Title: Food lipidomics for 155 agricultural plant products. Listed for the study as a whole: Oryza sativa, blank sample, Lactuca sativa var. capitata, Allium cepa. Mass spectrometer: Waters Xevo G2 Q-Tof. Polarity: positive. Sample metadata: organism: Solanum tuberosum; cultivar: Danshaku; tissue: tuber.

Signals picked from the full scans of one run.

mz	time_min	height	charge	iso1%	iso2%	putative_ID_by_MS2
887.755	6.83	4.7e3	-	-	-
149.933	6.83	1.0e3	-	-	-
190.959	6.85	9.8e2	-	-	-
892.687	6.86	9.2e2	-	-	-
170.134	6.87	8.4e2	-	-	-
169.136	6.91	9.4e2	-	-	-
188.957	6.96	9.6e2	-	-	-
886.749	6.97	1.5e3	1	73	22
846.299	6.98	9.7e2	-	-	-
169.134	6.99	8.8e2	-	-	-
1467.011	7.00	1.0e3	-	-	-
188.960	7.00	8.5e2	-	-	-
170.134	7.01	8.7e2	-	-	-
391.285	7.06	1.5e3	-	-	-
864.709	7.08	8.6e2	1	75	-
893.719	7.09	1.3e3	1	72	-
147.934	7.09	1.0e3	-	-	-
888.762	7.10	4.5e3	1	53	22
919.736	7.16	1.1e3	-	-	-
890.721	7.17	3.2e4	1	61	21
932.765	7.17	6.4e3	1	43	-
931.748	7.17	4.8e3	-	-	-
904.735	7.17	1.5e3	1	38	-
919.777	7.17	8.6e2	-	-	-
895.680	7.18	1.7e3	1	79	22
1006.805	7.18	1.6e3	1	61	24
918.749	7.19	2.0e3	-	-	-
960.757	7.19	1.6e3	1	76	16
911.656	7.19	1.1e3	1	56	-
933.773	7.20	2.5e3	-	-	-
852.707	7.23	1.1e3	-	-	-
391.290	7.25	1.1e3	-	-	-
391.283	7.25	1.2e3	-	-	-
878.724	7.26	4.6e3	-	-	-
920.768	7.26	9.6e2	-	-	-
919.743	7.26	1.9e3	1	84	-
879.728	7.27	2.2e3	1	54	-
914.778	7.28	3.3e3	1	57	-
841.709	7.29	9.5e2	-	-	-
391.290	7.30	1.3e3	-	-	-
190.960	7.30	1.0e3	-	-	-
391.286	7.33	1.4e3	1	28	-
868.724	7.33	8.8e2	-	-	-
908.755	7.34	1.0e3	-	-	-
866.721	7.35	3.5e3	1	75	-
147.933	7.35	1.1e3	-	-	-
128.108	7.36	9.1e2	-	-	-
920.309	7.39	8.6e2	-	-	-
921.316	7.41	9.1e2	-	-	-
966.787	7.43	1.0e3	-	-	-
169.134	7.43	9.9e2	-	-	-
892.737	7.44	1.2e5	1	65	22	TG 54:8, C57H94O6 [M+NH4]+
934.775	7.44	1.4e4	1	54	22
933.765	7.44	1.1e4	-	-	-	C59H101N2O6+
897.697	7.44	5.1e3	1	73	21
920.769	7.44	5.1e3	1	75	-
1008.823	7.44	3.3e3	1	66	-
906.749	7.44	2.7e3	1	68	17
1022.840	7.44	1.6e3	1	78	-
963.782	7.46	1.8e3	-	-	-
913.667	7.46	1.6e3	1	56	-
928.799	7.50	2.5e3	1	54	30
854.721	7.52	3.9e3	1	69	27
880.738	7.53	6.0e3	1	69	21
922.772	7.53	1.6e3	1	66	-
896.754	7.53	9.8e2	-	-	-
922.785	7.54	1.9e3	1	56	-
883.748	7.54	1.3e3	-	-	-
916.790	7.54	1.4e3	-	-	-
916.809	7.55	1.1e3	-	-	-
884.760	7.55	1.2e3	-	-	-
842.720	7.56	4.6e3	1	61	-
149.932	7.57	9.0e2	-	-	-
147.932	7.59	1.0e3	-	-	-
188.960	7.60	8.4e2	-	-	-
190.959	7.61	9.3e2	-	-	-
391.286	7.62	1.6e3	-	-	-
984.820	7.65	1.3e3	-	-	-
910.776	7.67	7.7e3	1	42	13
871.743	7.67	2.7e3	-	-	-
873.700	7.67	2.5e3	1	42	-
868.737	7.68	6.3e4	1	64	21	TG 52:6, C55H94O6 [M+NH4]+
909.767	7.68	5.7e3	-	-	-
924.801	7.68	1.2e3	-	-	-
894.752	7.70	1.8e5	1	64	22
936.791	7.70	1.7e4	1	54	17
899.711	7.70	4.6e3	1	55	18
1010.837	7.70	3.1e3	1	54	29
908.773	7.70	2.9e3	-	-	-
943.814	7.70	1.6e3	-	-	-
915.684	7.70	1.3e3	-	-	-
1024.871	7.70	1.2e3	1	96	-
983.648	7.70	9.8e2	-	-	-
935.781	7.72	1.4e4	-	-	-
922.781	7.72	5.1e3	1	68	-
964.797	7.72	3.0e3	1	69	23
951.772	7.72	9.7e2	-	-	-
1011.803	7.74	8.9e2	-	-	-
856.737	7.76	7.1e3	1	59	19
930.807	7.76	1.1e3	1	64	-
880.716	7.80	1.1e4	1	59	-
921.750	7.80	3.5e3	-	-	-
971.582	7.80	1.2e3	-	-	-
863.692	7.81	1.1e3	1	79	-
922.759	7.81	4.1e3	1	51	-
883.755	7.81	1.8e3	-	-	-
882.740	7.82	4.4e3	-	-	-
969.598	7.82	9.1e2	-	-	-
391.285	7.82	1.5e3	-	-	-
972.592	7.82	9.2e2	-	-	-
886.778	7.83	8.6e2	-	-	-
844.737	7.83	3.9e3	1	58	-
924.776	7.83	1.2e3	-	-	-
969.579	7.84	1.0e3	-	-	-
147.931	7.84	8.7e2	-	-	-
845.749	7.86	1.6e3	-	-	-
883.769	7.86	8.8e2	-	-	-
188.960	7.87	9.0e2	-	-	-
147.934	7.87	8.8e2	-	-	-
883.742	7.88	1.0e3	-	-	-
912.791	7.93	1.5e4	1	50	14
911.778	7.93	1.2e4	-	-	-	C57H103N2O6+
875.708	7.93	4.8e3	-	-	-
940.799	7.93	3.3e3	1	80	18
986.834	7.93	3.0e3	1	56	24
884.768	7.93	1.8e3	-	-	-
870.751	7.95	1.4e5	1	61	21	C55H100NO6+
891.676	7.95	1.3e3	1	64	31
896.768	7.97	5.7e4	1	63	30	TG 54:6, C57H98O6 [M+NH4]+
966.806	7.97	1.7e3	1	61	22
945.841	7.97	8.6e2	1	27	-
938.808	7.99	6.4e3	1	43	-
937.793	7.99	4.5e3	-	-	-
924.797	7.99	2.0e3	1	52	-
902.723	7.99	1.5e3	-	-	-
1012.848	7.99	1.3e3	1	59	-
858.753	8.01	2.4e3	1	76	20
832.735	8.01	1.1e3	-	-	-
151.124	8.01	8.6e2	-	-	-
147.934	8.03	9.0e2	-	-	-
169.135	8.05	9.8e2	-	-	-
820.739	8.07	1.4e3	1	64	19
922.789	8.07	1.2e3	1	55	-
923.792	8.08	1.1e3	-	-	-
938.810	8.12	2.4e3	-	-	-
190.959	8.13	1.2e3	-	-	-
885.769	8.13	1.4e3	-	-	-
808.739	8.15	1.0e3	-	-	-
149.933	8.16	1.0e3	-	-	-
884.769	8.16	2.8e3	-	-	-
885.755	8.17	1.9e3	-	-	-
888.789	8.18	1.6e3	-	-	-
885.774	8.18	1.4e3	-	-	-
147.933	8.18	9.0e2	-	-	-
846.752	8.21	8.2e3	1	57	22
914.808	8.22	9.9e3	1	47	16
988.861	8.22	2.0e3	1	62	-
886.784	8.22	1.5e3	1	86	-
872.768	8.23	6.1e4	1	59	20
877.724	8.23	4.1e3	1	59	24
900.799	8.23	3.4e3	-	-	-
942.810	8.23	1.9e3	1	94	50
913.794	8.24	6.8e3	-	-	-
989.849	8.24	1.3e3	1	33	-
170.130	8.24	1.0e3	-	-	-
901.796	8.25	1.5e3	-	-	-
893.701	8.25	1.2e3	-	-	-
834.753	8.25	1.2e3	1	43	25
391.284	8.32	1.2e3	1	36	-
822.758	8.32	1.1e3	-	-	-
796.736	8.33	1.6e3	-	-	-
968.821	8.34	9.6e2	-	-	-
903.737	8.35	1.9e3	-	-	-
942.813	8.35	8.8e2	-	-	-
939.809	8.36	4.6e3	-	-	-
926.818	8.36	2.8e3	1	44	-
898.782	8.37	2.9e4	1	59	20	C57H104NO6+
823.752	8.37	1.2e3	-	-	-
940.821	8.38	6.3e3	1	47	-
1014.872	8.38	1.6e3	1	68	15
904.745	8.39	1.1e3	1	50	-
822.751	8.43	1.4e3	-	-	-
149.025	8.43	9.5e2	-	-	-
900.780	8.43	1.6e3	-	-	-
876.815	8.47	9.2e2	-	-	-
848.766	8.50	1.2e4	1	65	21	TG 50:2, C53H98O6 [M+NH4]+
890.808	8.50	2.9e3	1	56	-
889.794	8.50	2.3e3	-	-	-
925.818	8.53	9.8e2	-	-	-
924.796	8.54	1.8e3	-	-	-
188.958	8.54	1.4e3	-	-	-
875.788	8.54	2.4e3	-	-	-
811.755	8.54	9.5e2	-	-	-
926.809	8.55	8.9e2	-	-	-
891.798	8.55	8.7e2	-	-	-
810.754	8.55	1.3e3	1	44	-
149.932	8.58	9.9e2	-	-	-
967.866	8.58	8.5e2	-	-	-
942.808	8.62	1.0e3	-	-	-
874.783	8.64	4.0e3	-	-	-
149.928	8.64	8.6e2	-	-	-
928.837	8.65	9.9e2	-	-	-
942.839	8.66	2.9e3	1	44	-
941.829	8.66	2.3e3	-	-	-
916.826	8.66	1.1e3	1	50	14
915.817	8.66	9.7e2	-	-	-
395.362	8.66	8.6e2	-	-	-
900.801	8.67	1.1e4	1	74	22	TG 54:4, C57H102O6 [M+NH4]+
941.822	8.67	1.9e3	-	-	-
905.751	8.67	9.7e2	1	88	-
690.617	8.70	1.7e3	1	49	-
905.777	8.70	1.1e3	-	-	-
391.289	8.71	1.4e3	-	-	-
862.789	8.72	8.5e2	-	-	-
169.135	8.73	9.7e2	-	-	-
409.385	8.74	1.0e3	-	-	-
862.781	8.74	8.6e2	-	-	-
704.625	8.75	1.1e3	-	-	-
824.768	8.75	1.9e3	-	-	-
825.780	8.77	1.0e3	-	-	-
169.131	8.78	8.6e2	-	-	-
968.856	8.81	1.7e3	1	57	-
967.844	8.82	1.3e3	-	-	-
926.815	8.83	6.1e3	1	63	-
170.130	8.85	1.2e3	-	-	-
850.785	8.85	1.6e3	-	-	-
147.932	8.89	1.0e3	-	-	-
147.933	8.91	9.4e2	-	-	-
878.817	8.92	1.1e3	-	-	-
838.784	8.92	8.6e2	-	-	-
919.849	8.93	1.0e3	-	-	-
878.803	8.93	9.1e2	-	-	-
902.822	8.94	1.5e3	-	-	-
876.799	8.95	4.9e3	1	70	-
917.830	8.95	1.5e3	-	-	-
902.810	8.96	1.8e3	1	35	-
190.959	8.99	1.0e3	-	-	-
169.135	9.00	1.2e3	-	-	-
838.784	9.00	9.0e2	-	-	-
188.959	9.01	9.9e2	-	-	-
397.386	9.01	1.2e3	-	-	-
170.130	9.02	9.2e2	-	-	-
397.381	9.03	1.3e3	-	-	-
692.631	9.04	3.8e3	1	52	-
147.934	9.04	1.3e3	-	-	-
734.685	9.05	1.2e3	-	-	-
395.367	9.06	2.0e3	-	-	-
734.678	9.07	9.0e2	1	68	23
391.287	9.07	1.7e3	-	-	-
734.664	9.07	1.1e3	-	-	-
693.627	9.09	1.7e3	-	-	-
391.282	9.09	1.2e3	-	-	-
149.933	9.09	1.2e3	-	-	-
170.130	9.09	1.1e3	-	-	-
706.644	9.10	1.0e3	1	54	-
169.131	9.10	9.7e2	-	-	-
902.813	9.10	1.6e3	1	71	36
409.385	9.12	1.2e3	-	-	-
928.833	9.13	3.5e3	1	74	-
933.785	9.14	9.9e2	-	-	-
970.866	9.15	1.2e3	1	31	-
930.837	9.16	8.9e2	-	-	-
170.132	9.18	8.6e2	-	-	-
929.855	9.19	1.1e3	-	-	-
147.934	9.23	1.2e3	-	-	-
149.932	9.26	1.2e3	-	-	-
954.827	9.29	1.4e3	-	-	-
954.847	9.34	1.3e3	-	-	-
170.131	9.34	1.3e3	-	-	-
190.957	9.37	1.1e3	-	-	-
170.131	9.38	1.0e3	-	-	-
945.856	9.42	9.3e2	-	-	-
151.122	9.42	9.1e2	-	-	-
904.835	9.43	2.2e3	1	72	14
397.382	9.43	1.4e3	1	29	-
694.653	9.43	2.0e3	-	-	-
170.129	9.43	1.3e3	-	-	-
170.132	9.46	1.0e3	-	-	-
169.134	9.50	9.2e2	-	-	-
149.931	9.54	1.3e3	-	-	-
391.283	9.54	1.5e3	-	-	-
968.859	9.54	9.5e2	-	-	-
188.957	9.55	8.6e2	-	-	-
190.958	9.56	8.5e2	-	-	-
391.289	9.69	1.2e3	-	-	-
169.133	9.71	1.1e3	-	-	-
391.281	9.74	1.5e3	1	23	-
170.132	9.75	1.0e3	-	-	-
149.932	9.75	9.0e2	-	-	-
139.123	9.75	8.6e2	-	-	-
169.134	9.78	1.1e3	-	-	-
170.126	9.78	9.6e2	-	-	-
391.280	9.79	1.3e3	-	-	-
188.959	9.79	9.7e2	-	-	-
427.376	9.79	8.6e2	-	-	-
169.132	9.81	9.2e2	-	-	-
170.128	9.84	1.1e3	-	-	-
147.932	9.86	1.0e3	-	-	-
170.130	9.90	9.5e2	-	-	-
169.133	9.93	9.8e2	-	-	-
170.128	9.97	1.7e3	-	-	-
391.284	10.02	1.6e3	-	-	-
427.373	10.07	9.4e2	-	-	-
188.959	10.10	8.9e2	-	-	-
170.130	10.11	9.5e2	-	-	-
391.290	10.12	1.1e3	-	-	-
169.134	10.13	1.3e3	-	-	-
391.277	10.19	1.0e3	-	-	-
149.931	10.20	1.4e3	-	-	-
147.932	10.21	8.8e2	-	-	-
391.285	10.22	1.2e3	-	-	-
391.290	10.30	1.1e3	-	-	-
149.932	10.30	1.1e3	-	-	-
188.959	10.31	9.2e2	-	-	-
147.931	10.35	1.4e3	-	-	-
169.133	10.37	1.0e3	-	-	-
391.284	10.44	1.7e3	-	-	-
190.958	10.45	1.6e3	-	-	-
169.136	10.46	8.4e2	-	-	-
188.960	10.48	9.4e2	-	-	-
170.130	10.49	1.3e3	-	-	-
169.135	10.60	9.6e2	-	-	-
391.290	10.61	1.2e3	-	-	-
188.960	10.61	1.1e3	-	-	-
391.285	10.71	1.5e3	-	-	-
170.131	10.74	8.8e2	-	-	-
149.934	10.77	8.4e2	-	-	-
190.959	10.85	1.1e3	-	-	-
169.134	10.89	1.2e3	-	-	-
129.101	10.91	8.8e2	-	-	-
147.932	11.01	1.1e3	-	-	-
147.936	11.05	1.1e3	-	-	-
170.130	11.08	1.3e3	-	-	-
169.138	11.08	8.7e2	-	-	-
149.931	11.11	1.2e3	-	-	-
190.959	11.11	8.9e2	-	-	-
169.134	11.26	1.1e3	-	-	-
147.931	11.30	1.5e3	-	-	-
190.955	11.30	8.4e2	-	-	-
169.135	11.35	9.2e2	-	-	-
190.958	11.38	1.1e3	-	-	-
147.932	11.38	9.9e2	-	-	-
391.285	11.45	1.7e3	-	-	-
188.958	11.49	9.7e2	-	-	-
169.133	11.52	1.1e3	-	-	-
149.928	11.56	1.0e3	-	-	-
147.931	11.64	9.6e2	-	-	-
169.131	11.67	1.1e3	-	-	-
190.955	11.68	9.7e2	-	-	-
188.959	11.75	9.7e2	-	-	-
190.957	11.77	9.4e2	-	-	-
169.136	11.84	9.9e2	-	-	-
171.148	11.87	8.5e2	-	-	-
391.287	11.94	1.1e3	-	-	-
391.279	11.96	1.1e3	-	-	-
188.959	12.00	1.4e3	-	-	-
169.133	12.07	1.3e3	-	-	-
190.957	12.09	9.0e2	-	-	-
169.136	12.10	9.5e2	-	-	-
190.959	12.22	1.0e3	-	-	-
149.931	12.23	9.7e2	-	-	-
169.132	12.26	9.7e2	-	-	-
391.282	12.27	1.2e3	-	-	-
147.932	12.30	1.1e3	-	-	-
170.129	12.33	1.3e3	-	-	-
188.957	12.35	1.1e3	-	-	-
391.284	12.36	1.6e3	-	-	-
170.131	12.37	9.6e2	-	-	-
391.286	12.49	1.2e3	-	-	-
170.127	12.49	1.2e3	-	-	-
190.958	12.53	9.9e2	-	-	-
149.929	12.54	1.0e3	-	-	-
169.133	12.57	1.4e3	-	-	-
391.281	12.60	9.4e2	-	-	-
170.132	12.64	1.0e3	-	-	-
188.959	12.67	8.8e2	-	-	-
170.130	12.79	1.1e3	-	-	-
190.958	12.80	9.5e2	-	-	-
149.932	12.81	9.4e2	-	-	-
147.932	12.84	1.1e3	-	-	-
188.960	12.86	8.9e2	-	-	-
149.931	12.88	1.1e3	-	-	-
147.932	13.08	1.1e3	-	-	-
190.958	13.12	9.4e2	-	-	-
149.932	13.16	9.9e2	-	-	-
147.932	13.25	8.9e2	-	-	-
144.983	13.38	1.7e3	-	-	-
188.959	13.42	8.5e2	-	-	-
147.933	13.48	9.9e2	-	-	-
149.931	13.53	8.5e2	-	-	-
146.981	13.65	1.0e3	-	-	-
188.959	13.94	8.5e2	-	-	-
171.148	13.96	9.5e2	-	-	-
144.986	14.04	9.5e2	-	-	-
147.933	14.16	9.6e2	-	-	-
146.979	14.16	9.7e2	-	-	-
190.960	14.17	8.7e2	-	-	-
144.984	14.22	8.8e2	-	-	-
190.960	14.37	8.6e2	-	-	-
